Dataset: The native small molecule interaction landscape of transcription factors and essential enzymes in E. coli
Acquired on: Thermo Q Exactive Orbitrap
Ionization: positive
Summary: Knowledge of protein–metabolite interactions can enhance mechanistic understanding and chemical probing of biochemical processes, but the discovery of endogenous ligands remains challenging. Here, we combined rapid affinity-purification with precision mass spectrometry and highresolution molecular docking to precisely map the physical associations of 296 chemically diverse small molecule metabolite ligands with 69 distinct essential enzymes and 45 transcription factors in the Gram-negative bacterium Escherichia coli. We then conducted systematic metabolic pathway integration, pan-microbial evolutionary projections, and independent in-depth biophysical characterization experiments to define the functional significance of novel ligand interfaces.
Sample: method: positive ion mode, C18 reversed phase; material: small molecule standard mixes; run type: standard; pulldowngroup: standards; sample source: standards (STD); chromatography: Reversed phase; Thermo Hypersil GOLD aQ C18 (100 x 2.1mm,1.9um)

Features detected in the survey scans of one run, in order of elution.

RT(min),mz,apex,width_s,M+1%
1.21,257.960,1.8e4,24,-
1.21,289.155,1.7e4,15,-
1.21,278.909,1.6e4,58,-
1.21,170.990,1.4e4,49,-
1.21,331.858,1.3e4,58,-
1.21,174.989,1.3e4,39,-
1.21,272.267,1.2e4,52,-
1.21,185.154,1.2e4,57,-
1.21,661.312,1.1e4,13,-
1.23,267.897,1.2e5,79,-
1.23,496.713,8.3e4,88,15
1.23,302.905,8.1e4,74,-
1.23,570.713,7.8e4,71,18
1.23,237.935,6.7e4,54,-
1.23,158.017,4.4e4,97,-
1.23,269.284,4.3e4,117,-
1.23,248.879,3.8e4,77,-
1.23,222.975,3.4e4,68,-
1.23,280.868,2.4e4,45,-
1.23,494.717,2.4e4,81,-
1.23,257.248,2.3e4,78,-
1.23,265.901,1.8e4,69,-
1.23,259.901,1.7e4,72,-
1.23,201.060,1.6e4,55,-
1.23,244.886,1.4e4,31,-
1.23,170.997,1.2e4,18,-
1.23,176.998,1.2e4,29,-
1.23,216.892,1.1e4,9,-
1.23,193.065,9.5e3,9,-
1.25,214.931,3.5e4,62,-
1.25,256.906,3.3e4,75,-
1.25,294.884,2.2e4,52,-
1.25,231.040,1.9e4,80,-
1.25,165.015,1.8e4,114,-
1.25,239.931,1.4e4,51,-
1.25,208.955,1.4e4,38,-
1.25,467.839,1.3e4,47,-
1.25,215.902,1.2e4,40,-
1.25,217.025,1.2e4,28,-
1.25,440.845,1.1e4,26,-
1.27,253.881,4.0e4,66,-
1.27,254.889,3.2e4,91,-
1.27,174.985,2.9e4,55,-
1.27,184.970,2.5e4,48,-
1.27,514.723,2.2e4,79,-
1.27,271.847,1.3e4,18,-
1.27,371.772,1.1e4,8,-
1.28,531.800,5.8e4,39,-
1.28,276.874,5.8e4,85,-
1.28,408.027,1.6e4,100,-
1.28,545.815,1.3e4,12,-
1.28,252.894,1.0e4,9,-
1.30,226.894,3.9e4,76,-
1.30,295.921,2.7e4,91,-
1.30,424.803,1.7e4,64,-
1.30,188.896,1.6e4,65,-
1.30,311.313,1.2e4,27,-
1.30,292.908,1.2e4,7,-
1.32,262.894,4.5e4,121,-
1.32,387.816,1.6e4,58,-
1.34,194.118,1.7e5,16,-
1.34,213.923,2.2e4,47,-
1.34,160.017,1.6e4,81,-
1.34,229.216,1.1e4,25,-
1.34,285.279,9.4e3,20,-
1.36,193.097,8.4e4,8,-
1.36,266.911,1.8e4,104,-
1.36,256.887,1.6e4,47,-
1.36,498.322,1.5e4,10,-
1.36,568.436,1.2e4,9,-
1.36,159.084,8.6e3,12,-
1.38,540.405,7.8e4,11,40
1.38,316.212,5.9e4,7,-
1.38,512.374,2.8e4,12,-
1.38,588.724,2.5e4,60,-
1.38,314.196,1.5e4,6,-
1.38,272.186,1.3e4,6,-
1.39,201.923,3.6e4,89,-
1.39,375.790,1.6e4,88,-
1.39,239.225,1.3e4,42,-
1.41,277.921,1.8e4,96,-
1.41,164.970,9.2e3,17,-
1.43,251.201,9.8e3,17,-
1.43,324.914,9.6e3,25,-
1.43,304.901,8.9e3,8,-
1.43,420.809,8.5e3,12,-
1.45,556.734,2.0e4,96,-
1.45,252.894,8.9e3,21,-
1.47,153.102,3.4e4,4,-
1.47,292.202,1.5e4,13,-
1.47,274.909,1.1e4,22,-
1.47,211.133,9.8e3,23,-
1.47,277.957,9.7e3,10,-
1.47,165.070,8.5e3,21,-
1.49,183.912,3.6e4,91,-
1.51,296.197,1.9e4,16,-
1.51,287.860,1.6e4,112,-
1.51,275.941,1.2e4,39,-
1.51,421.833,9.1e3,11,-
1.51,326.296,9.0e3,8,-
1.52,421.322,1.3e4,9,-
1.52,448.351,1.2e4,29,-
1.54,279.918,2.9e4,116,-
1.54,661.312,1.0e4,9,-
1.54,454.860,9.6e3,11,-
1.56,292.908,1.0e4,27,-
1.58,329.178,1.5e4,107,-
1.58,228.947,1.2e4,25,-
1.60,489.807,1.1e4,39,-
1.60,229.216,9.7e3,6,-
1.60,171.138,8.5e3,9,-
1.62,243.171,7.4e4,9,14
1.62,371.772,1.1e4,30,-
1.62,334.837,8.9e3,8,-
1.64,172.862,8.9e3,13,-
1.65,275.164,1.1e4,22,-
1.65,416.770,1.0e4,38,-
1.65,384.240,9.6e3,13,-
1.65,270.859,9.2e3,17,-
1.67,282.913,1.1e4,33,-
1.67,411.812,1.0e4,27,-
1.67,223.931,8.8e3,7,-
1.69,285.863,5.0e4,119,-
1.69,268.904,2.0e4,126,-
1.69,199.058,1.0e4,28,-
1.71,253.216,1.0e4,41,-
1.71,229.236,7.6e3,8,-
1.75,301.934,1.2e4,40,-
1.75,256.887,1.1e4,18,-
1.75,265.180,1.0e4,32,-
1.75,207.985,1.0e4,21,-
1.75,153.128,9.7e3,4,-
1.75,198.995,9.1e3,16,-
1.77,234.899,2.1e4,107,-
1.78,185.081,4.7e4,6,-
1.78,238.192,1.7e4,9,-
1.78,349.824,1.7e4,59,-
1.78,223.170,1.1e4,13,-
1.78,313.274,8.6e3,12,-
1.78,229.217,8.4e3,8,-
1.80,519.241,2.3e4,105,-
1.80,245.986,1.3e4,28,-
1.80,245.100,1.2e4,20,-
1.80,237.185,9.8e3,12,-
1.82,197.154,9.3e3,9,-
1.82,172.153,9.0e3,8,-
1.82,329.929,8.2e3,13,-
1.82,164.970,7.5e3,8,-
1.84,316.921,1.3e4,38,-
1.84,350.911,1.2e4,37,-
1.84,276.842,1.1e4,21,-
1.84,327.008,9.1e3,4,-
1.84,159.084,7.9e3,12,-
1.86,231.970,8.0e4,115,-
1.86,203.939,2.8e4,110,-
1.86,574.745,1.9e4,92,-
1.86,278.929,1.1e4,9,-
1.86,153.034,8.5e3,10,-
1.86,325.044,8.2e3,9,-
1.86,293.935,7.8e3,9,-
1.88,230.613,9.7e4,8,23
1.88,460.219,2.8e4,7,-
1.88,157.076,1.5e4,10,-
1.88,175.989,8.8e3,6,-
1.88,260.918,8.3e3,16,-
1.90,311.169,1.1e4,4,-
1.90,298.870,1.1e4,36,-
1.91,345.875,2.0e4,84,-
1.91,237.222,1.7e4,152,-
1.91,528.739,1.2e4,8,-
1.91,240.910,1.1e4,6,-
1.93,221.092,4.3e4,8,-
1.95,230.995,1.4e5,6,-
1.95,212.985,8.3e4,6,-
1.95,441.177,5.9e4,7,-
1.95,290.999,4.3e4,6,-
1.95,244.003,3.7e4,6,-
1.95,215.023,2.6e4,4,-
1.95,201.076,2.5e4,10,-
1.95,191.050,1.9e4,4,-
1.95,205.065,1.6e4,4,-
1.97,267.011,1.5e5,4,-
1.97,192.138,1.5e5,8,-
1.97,331.070,1.5e5,4,-
1.97,244.995,1.4e5,4,-
1.97,236.961,1.4e5,4,-
1.97,274.014,1.3e5,4,-
1.97,221.060,1.3e5,4,-
1.97,217.988,1.0e5,4,-
1.97,315.016,9.5e4,4,-
1.97,237.006,9.2e4,6,-
1.97,221.034,9.0e4,6,-
1.97,245.993,8.7e4,4,-
1.97,285.022,8.4e4,6,-
1.97,306.969,8.0e4,4,-
1.97,295.043,7.8e4,4,-
1.97,245.982,7.8e4,4,-
1.97,377.934,7.6e4,4,-
1.97,189.034,6.9e4,4,-
1.97,364.926,6.6e4,6,-
